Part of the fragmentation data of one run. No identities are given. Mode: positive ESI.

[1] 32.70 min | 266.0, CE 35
mz:249.1 ab:100.0

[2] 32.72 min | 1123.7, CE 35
mz:994.6 ab:7.2 / mz:995.6 ab:4.8 / mz:1065.6 ab:100.0 / mz:1066.7 ab:56.4 / mz:1067.6 ab:19.2 / mz:1095.5 ab:4.3 / mz:1105.7 ab:22.4 / mz:1106.7 ab:15.6 / mz:1107.7 ab:4.7

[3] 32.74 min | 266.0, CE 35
mz:249.0 ab:100.0

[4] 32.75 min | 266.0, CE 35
mz:249.0 ab:100.0

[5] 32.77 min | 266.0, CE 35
mz:249.1 ab:100.0

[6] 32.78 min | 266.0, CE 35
mz:249.1 ab:100.0

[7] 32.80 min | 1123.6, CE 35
mz:994.6 ab:6.4 / mz:1037.6 ab:4.3 / mz:1065.6 ab:100.0 / mz:1066.7 ab:71.0 / mz:1067.7 ab:16.7 / mz:1105.7 ab:23.4 / mz:1106.7 ab:16.1 / mz:1107.6 ab:5.5

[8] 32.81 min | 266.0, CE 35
mz:249.0 ab:100.0

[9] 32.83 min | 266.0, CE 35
mz:249.1 ab:100.0

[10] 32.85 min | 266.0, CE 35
mz:249.0 ab:100.0

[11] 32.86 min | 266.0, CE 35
mz:249.1 ab:100.0

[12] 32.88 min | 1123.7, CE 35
mz:994.6 ab:7.6 / mz:995.5 ab:4.9 / mz:1037.6 ab:4.6 / mz:1065.6 ab:100.0 / mz:1066.6 ab:65.0 / mz:1067.6 ab:17.9 / mz:1105.6 ab:23.4 / mz:1106.6 ab:16.3 / mz:1107.8 ab:5.2

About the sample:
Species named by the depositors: Lotus japonicus
Instrument: LTQ-FT (Thermo Fisher Scientific)
Sample: ecotype: B-129; organism: Lotus japonicus; tissue: stem
Dataset: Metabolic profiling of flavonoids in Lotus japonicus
